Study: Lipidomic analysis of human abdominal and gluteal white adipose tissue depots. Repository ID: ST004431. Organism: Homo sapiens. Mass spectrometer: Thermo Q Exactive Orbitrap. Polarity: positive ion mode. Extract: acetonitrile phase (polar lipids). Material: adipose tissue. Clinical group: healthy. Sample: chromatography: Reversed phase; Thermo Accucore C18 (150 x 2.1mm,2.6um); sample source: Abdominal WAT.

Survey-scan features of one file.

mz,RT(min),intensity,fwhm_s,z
547.3177,3.87,4.0e5,8,-
390.3131,3.87,1.8e5,11,-
412.2963,3.87,1.4e5,11,-
450.3221,3.87,5.3e4,43,-
470.8536,3.87,5.0e4,22,-
804.5028,3.87,4.9e4,16,-
295.2126,3.87,4.6e4,43,-
427.6002,3.87,4.3e4,22,-
510.3566,3.91,1.5e5,19,-
311.2952,3.91,7.3e4,72,-
860.5975,3.91,7.1e4,344,-
446.3495,3.96,1.2e5,19,-
419.3183,3.96,9.5e4,30,-
484.4375,3.96,8.8e4,19,-
441.8884,3.96,8.3e4,123,-
430.8546,3.96,6.8e4,104,-
453.3439,3.96,5.8e4,70,-
464.3156,4.00,2.9e5,11,-
443.3531,4.00,1.9e5,13,-
353.3425,4.00,9.9e4,21,-
414.8683,4.00,7.5e4,302,-
391.8301,4.00,6.8e4,104,-
483.3445,4.05,2.9e5,16,-
457.3514,4.05,1.1e5,13,-
435.3706,4.05,1.1e5,27,-
496.4050,4.05,6.5e4,11,-
286.2298,4.09,2.8e5,13,-
269.2271,4.09,2.1e5,11,-
650.4411,4.09,1.5e5,19,-
369.3848,4.09,1.4e5,19,-
733.5203,4.09,1.4e5,16,2
280.8910,4.09,4.5e4,19,-
298.3475,4.14,2.7e5,129,-
711.5071,4.14,1.9e5,16,2
355.3692,4.14,6.8e4,11,-
317.1157,4.14,5.4e4,67,-
283.2273,4.14,4.7e4,13,-
383.1794,4.14,3.8e4,32,-
391.3428,4.18,2.5e5,21,-
428.3748,4.18,2.5e5,11,-
689.4940,4.18,2.4e5,27,2
440.3150,4.18,1.8e5,19,-
324.2176,4.18,1.4e5,369,-
667.4806,4.22,3.1e5,19,2
749.4004,4.22,2.0e5,13,1
518.3704,4.22,1.3e5,24,-
351.1001,4.22,1.3e5,123,-
385.2751,4.22,1.3e5,107,-
546.4015,4.22,1.1e5,51,-
523.3255,4.22,1.1e5,16,-
581.4008,4.22,9.4e4,104,-
358.1513,4.22,4.8e4,54,-
645.4677,4.27,3.4e5,21,2
270.3162,4.27,9.9e4,104,-
345.2646,4.27,3.8e4,27,-
326.3062,4.31,4.3e5,11,-
385.3795,4.31,8.7e4,16,-
370.2957,4.31,6.1e4,70,-
623.4545,4.36,4.6e5,16,2
371.1023,4.36,4.6e5,11,-
376.3197,4.36,4.1e5,11,-
354.3375,4.36,3.5e5,13,-
336.3269,4.36,2.0e5,13,-
353.3059,4.36,1.0e5,11,-
398.3637,4.36,7.3e4,19,-
393.2993,4.36,6.1e4,16,-
446.3494,4.36,5.1e4,11,-
385.1547,4.36,4.7e4,51,-
392.2658,4.40,2.3e5,365,-
352.2466,4.40,1.5e5,371,-
427.3904,4.40,1.4e5,11,-
362.2905,4.40,5.6e4,70,-
674.4138,4.40,5.1e4,27,-
579.4281,4.45,5.3e5,30,2
256.2641,4.45,3.0e5,24,-
336.1295,4.45,4.4e4,40,-
379.8568,4.45,4.2e4,30,-
557.4149,4.49,5.2e5,24,2
342.3008,4.49,6.7e4,83,-
400.1824,4.54,1.5e5,136,-
535.4019,4.58,4.8e5,38,2
546.3544,4.58,2.5e5,13,-
434.3206,4.58,1.6e5,8,-
788.5083,4.58,1.4e5,11,-
513.3889,4.63,3.6e5,38,2
270.2798,4.63,2.5e5,16,-
424.8980,4.63,1.8e5,483,-
492.8855,4.63,1.2e5,344,-
328.0821,4.63,6.1e4,30,-
491.3755,4.67,4.1e5,21,2
364.3429,4.67,3.8e5,16,-
423.2882,4.67,3.4e5,11,-
347.3164,4.67,2.2e5,11,-
384.3116,4.67,1.5e5,8,-
400.3797,4.67,1.4e5,24,-
412.4159,4.67,9.5e4,37,-
334.8764,4.67,6.5e4,107,-
545.4618,4.67,5.9e4,53,-
393.2693,4.67,5.2e4,22,-
363.2935,4.72,3.2e5,120,1
259.1697,4.72,2.4e5,13,-
393.2902,4.72,1.7e5,16,-
753.4224,4.72,9.1e4,30,-
368.2206,4.72,8.1e4,107,-
656.5840,4.72,6.6e4,91,-
452.3385,4.72,5.6e4,43,-
384.3479,4.72,5.5e4,64,-
420.2971,4.72,5.5e4,35,-
285.2431,4.72,4.8e4,32,-
469.3629,4.76,2.6e5,29,2
282.2798,4.76,1.4e5,32,-
920.6897,4.76,9.0e4,48,-
298.2464,4.76,5.8e4,88,-
303.2900,4.81,2.5e5,13,-
876.6635,4.81,1.2e5,27,-
516.3917,4.81,1.1e5,35,-
320.3165,4.81,9.2e4,13,-
325.2723,4.81,8.7e4,80,-
592.7558,4.81,7.8e4,24,-
261.1120,4.81,5.3e4,99,-
447.3488,4.85,1.4e5,72,-
385.2355,4.85,9.3e4,88,-
578.0804,4.85,8.3e4,40,-
342.3738,4.85,5.3e4,91,-
268.1995,4.85,4.5e4,19,-
409.3113,4.89,3.2e5,11,-
515.3359,4.89,2.3e5,8,-
832.6372,4.89,1.5e5,27,-
563.0704,4.89,1.2e5,43,3
835.5873,4.89,7.5e4,32,-
586.5425,4.89,5.0e4,16,-
548.3950,4.94,1.9e5,19,3
813.5752,4.94,1.1e5,43,2
356.2793,4.94,7.8e4,88,-
584.3815,4.94,6.6e4,13,-
788.6111,4.98,2.0e5,16,-
533.7195,4.98,2.0e5,56,3
414.1838,4.98,1.0e5,369,-
399.3590,4.98,1.0e5,13,-
363.2528,4.98,8.4e4,128,-
577.7458,4.98,8.1e4,46,-
389.5891,4.98,6.4e4,35,-
337.2167,4.98,5.8e4,51,-
336.1294,4.98,5.7e4,42,-
807.4785,5.03,5.2e5,11,-
802.5230,5.03,4.9e5,11,-
769.5484,5.03,2.6e5,61,2
744.5852,5.03,1.7e5,21,-
792.0634,5.03,1.3e5,64,2
373.3225,5.03,6.2e4,16,-
850.7872,5.03,5.6e4,35,-
340.3945,5.07,4.5e5,61,1
519.0441,5.07,1.6e5,61,3
466.4118,5.07,8.9e4,72,-
427.6001,5.07,6.2e4,40,-
654.5686,5.07,5.6e4,24,-
747.5354,5.12,5.2e5,48,2
458.4215,5.12,3.4e5,21,1
504.3690,5.12,2.7e5,16,-
408.3097,5.12,1.9e5,51,-
431.3848,5.12,1.6e5,43,-
504.7030,5.12,1.0e5,56,-
446.3488,5.12,6.8e4,21,-
561.3651,5.12,6.1e4,35,-
379.2358,5.16,3.1e5,24,1
444.4421,5.16,2.5e5,27,-
700.5584,5.16,1.7e5,19,-
447.2233,5.16,1.4e5,24,-
302.1451,5.16,7.7e4,120,-
626.5376,5.16,5.7e4,29,-
341.2695,5.16,5.2e4,19,-
395.3894,5.21,6.5e4,27,-
308.2801,5.21,6.2e4,16,-
656.5317,5.25,1.6e5,16,-
510.3936,5.25,1.3e5,13,-
317.3056,5.25,1.2e5,56,-
515.2110,5.25,8.0e4,19,-
322.1864,5.25,7.1e4,123,-
374.0638,5.25,5.2e4,99,-
513.4196,5.25,5.1e4,27,-
546.4014,5.34,2.6e5,13,-
612.5053,5.34,1.8e5,16,-
461.8302,5.34,7.6e4,34,-
759.5709,5.38,1.2e5,11,-
509.8758,5.38,5.3e4,19,-
483.3455,5.43,4.2e5,11,-
568.4793,5.43,1.7e5,19,-
514.3768,5.43,5.4e4,27,-
568.4281,5.47,3.8e5,11,-
481.8746,5.47,1.5e5,43,2
376.2702,5.47,7.3e4,37,-
462.3687,5.47,5.5e4,16,-
567.4202,5.51,3.5e5,11,-
566.4104,5.51,3.0e5,16,-
441.3369,5.51,2.8e5,8,-
503.8881,5.51,2.6e5,43,2
1124.8271,5.51,1.0e5,50,-
560.8733,5.51,8.0e4,118,-
1168.8519,5.51,7.2e4,37,-
372.0666,5.51,5.8e4,48,-
950.6375,5.56,2.9e5,8,-
524.4532,5.56,1.4e5,50,-
454.2936,5.60,4.2e5,56,1
640.3945,5.60,2.2e5,299,1
450.3588,5.60,2.0e5,72,-
1080.8005,5.60,1.7e5,42,1
674.4851,5.60,1.7e5,11,-
392.3742,5.60,1.0e5,85,-
375.3476,5.60,1.0e5,35,-
473.3252,5.60,9.9e4,24,-
773.4841,5.60,9.1e4,128,-
378.9013,5.60,6.2e4,21,-
1036.7742,5.65,2.1e5,45,1
480.4273,5.65,1.9e5,16,-
391.2586,5.65,1.5e5,21,-
261.1492,5.65,1.3e5,29,-
507.3672,5.65,9.2e4,21,-
307.8574,5.65,8.5e4,291,-
257.1906,5.65,6.9e4,37,-
371.1633,5.69,4.8e5,13,-
788.5445,5.69,4.2e5,21,1
840.6574,5.69,4.2e5,11,-
266.1732,5.69,4.1e5,13,-
343.1321,5.69,3.0e5,13,-
845.6133,5.69,2.7e5,11,-
379.2359,5.69,2.7e5,8,-
379.2530,5.69,2.6e5,232,-
458.4214,5.69,2.6e5,16,-
425.1352,5.69,2.2e5,13,-
306.8524,5.69,2.0e5,504,-
385.1790,5.69,1.8e5,21,-
439.1514,5.69,1.5e5,21,-
474.3801,5.69,1.5e5,99,-
310.3111,5.69,1.3e5,24,-
493.1231,5.69,1.3e5,59,-
817.5779,5.69,1.2e5,40,-
460.3647,5.69,1.2e5,184,-
422.8826,5.69,1.0e5,275,-
294.2411,5.69,1.0e5,27,-
411.1198,5.69,1.0e5,19,-
259.1331,5.69,9.6e4,293,-
453.8622,5.69,8.9e4,325,-
490.3757,5.69,8.0e4,42,-
507.1392,5.69,6.6e4,51,-
545.4608,5.69,6.5e4,21,-
409.3114,5.69,6.3e4,24,-
356.3533,5.69,5.9e4,45,-
342.3740,5.69,5.5e4,27,-
341.2329,5.69,5.5e4,35,-
554.4795,5.74,5.1e5,13,-
992.7474,5.74,2.7e5,43,1
749.4001,5.74,2.6e5,16,-
814.5597,5.74,1.5e5,19,1
659.2885,5.74,1.4e5,19,-
290.8672,5.74,1.4e5,342,-
385.8737,5.74,1.0e5,344,-
260.1578,5.74,7.9e4,19,-
405.3009,5.74,7.7e4,45,-
287.1493,5.74,7.2e4,248,-
743.5032,5.74,7.0e4,24,-
273.1854,5.74,5.8e4,21,-
259.1910,5.78,4.0e5,16,-
402.3585,5.78,3.9e5,13,-
767.3891,5.78,3.3e5,90,1
688.5003,5.78,2.6e5,13,-
447.9051,5.78,2.6e5,272,-
948.7212,5.78,2.5e5,48,1
436.4003,5.78,1.6e5,37,-
315.2538,5.78,7.3e4,165,-
654.5691,5.78,6.5e4,107,-
783.5759,5.82,1.7e5,27,-
389.5890,5.82,1.0e5,147,-
561.3648,5.82,8.5e4,232,-
368.2206,5.82,6.1e4,27,-
461.3645,5.87,4.3e5,51,2
904.6950,5.87,3.6e5,48,1
521.3791,5.87,2.5e5,11,-
823.6047,5.87,2.2e5,13,-
412.3066,5.87,2.1e5,19,-
510.3925,5.87,1.8e5,13,-
448.3367,5.87,1.2e5,13,-
519.3603,5.87,1.1e5,48,-
829.6182,5.91,2.3e5,21,1
640.8960,5.91,1.7e5,315,-
860.6685,5.96,4.3e5,45,1
824.6626,5.96,1.7e5,24,1
298.3111,5.96,1.6e5,19,-
427.2658,5.96,1.1e5,360,-
427.8474,6.00,4.7e4,13,-
816.6421,6.05,4.3e5,43,1
478.1793,6.05,2.3e5,53,1
463.3793,6.05,2.1e5,13,-
419.3321,6.05,9.0e4,13,-
485.3617,6.05,8.7e4,19,-
265.2167,6.05,5.4e4,19,-
481.2853,6.09,4.3e5,56,1
505.3650,6.09,3.1e5,59,-
371.1019,6.09,1.4e5,64,-
490.3463,6.09,8.9e4,45,-
385.2752,6.09,7.5e4,141,-
417.3472,6.09,6.7e4,27,-
461.8304,6.09,6.5e4,192,-
772.6161,6.14,4.0e5,45,1
538.1461,6.14,6.9e4,29,-
334.8764,6.14,6.1e4,131,-
417.8040,6.18,4.8e4,21,-
281.2118,6.18,4.5e4,24,-
728.5896,6.23,3.7e5,45,1
497.2594,6.23,1.2e5,37,-
560.8734,6.23,7.0e4,160,-
726.4340,6.27,1.2e5,56,-
454.4631,6.27,7.5e4,21,-
640.8360,6.27,4.9e4,24,-
408.9200,6.27,4.4e4,27,-
376.3149,6.31,5.3e5,13,2
707.5949,6.31,3.8e5,11,1
684.5635,6.31,3.4e5,45,1
751.6211,6.31,2.3e5,19,1
747.3635,6.31,9.4e4,35,-
337.2358,6.31,5.2e4,19,-
457.2726,6.36,4.4e5,59,1
731.3894,6.40,2.7e5,43,1
373.9006,6.40,6.1e4,40,-
421.3222,6.40,5.6e4,19,-
546.4015,6.40,5.5e4,40,-
801.5538,6.45,3.7e5,11,-
744.4450,6.45,3.5e5,35,1
640.5370,6.45,3.3e5,40,1
772.4768,6.45,9.8e4,19,-
804.5030,6.45,9.8e4,61,-
499.3057,6.45,9.2e4,69,-
427.6001,6.45,7.5e4,139,-
546.4376,6.45,6.8e4,29,-
727.4388,6.45,6.0e4,24,-
696.4356,6.49,5.0e5,16,1
409.3112,6.49,4.8e5,8,-
741.4939,6.49,4.8e5,19,-
716.4023,6.49,4.4e5,13,1
711.4469,6.49,3.0e5,13,-
694.4197,6.49,1.6e5,13,-
750.4038,6.49,9.5e4,19,-
743.5021,6.49,7.7e4,21,-
661.4671,6.49,6.3e4,11,-
375.8450,6.49,6.2e4,131,-
639.3657,6.54,5.4e5,11,-
695.4276,6.54,3.7e5,11,-
319.2272,6.54,2.3e5,11,-
386.4001,6.54,1.2e5,48,-
324.3268,6.54,1.1e5,64,-
370.2957,6.54,6.1e4,211,-
326.2332,6.54,4.7e4,32,-
446.3487,6.54,4.3e4,35,-
596.5110,6.58,3.3e5,43,1
774.5666,6.58,2.6e5,32,1
800.5818,6.58,1.2e5,45,-
626.5376,6.58,6.8e4,131,-
628.4991,6.58,5.6e4,35,-
505.8649,6.63,1.2e5,245,-
798.5663,6.63,1.1e5,48,-
293.1747,6.63,5.9e4,61,-
427.3582,6.67,2.0e5,11,-
399.3481,6.67,5.5e4,51,-
490.4028,6.71,3.6e5,19,1
552.4848,6.71,3.1e5,43,1
818.5921,6.71,1.3e5,29,1
495.8910,6.76,1.1e5,27,2
443.8333,6.76,6.4e4,150,-
391.8302,6.76,5.9e4,99,-
556.4221,6.76,5.8e4,21,-
373.2958,6.76,5.1e4,72,-
368.2208,6.76,5.1e4,61,-
252.2176,6.76,4.7e4,45,-
558.4377,6.76,4.3e4,19,-
919.5466,6.80,5.1e5,11,-
409.3113,6.80,4.4e5,13,1
716.5310,6.80,6.3e4,11,-
464.8960,6.80,6.1e4,147,-
601.5245,6.80,4.7e4,51,-
358.1513,6.80,4.7e4,19,-
478.3905,6.85,3.6e5,64,1
471.2885,6.85,1.4e5,43,1
359.2055,6.85,8.7e4,369,-
799.5699,6.85,6.4e4,29,-
513.3895,6.85,5.6e4,19,-
417.8040,6.85,4.9e4,21,-
508.4586,6.89,3.2e5,43,1
446.8890,6.89,6.7e4,211,-
426.3953,6.89,5.4e4,27,-
363.3114,6.89,5.0e4,37,-
454.8667,6.89,4.6e4,24,-
360.3245,6.94,4.9e5,11,-
641.8391,6.94,7.3e4,205,-
776.5774,6.94,4.8e4,19,-
300.8960,6.98,3.0e5,398,-
412.8540,6.98,6.7e4,211,-
327.2537,7.02,5.3e5,50,1
464.4323,7.02,2.5e5,45,1
368.8835,7.02,2.3e5,301,-
352.8983,7.02,2.2e5,291,-
515.8931,7.02,1.7e5,256,-
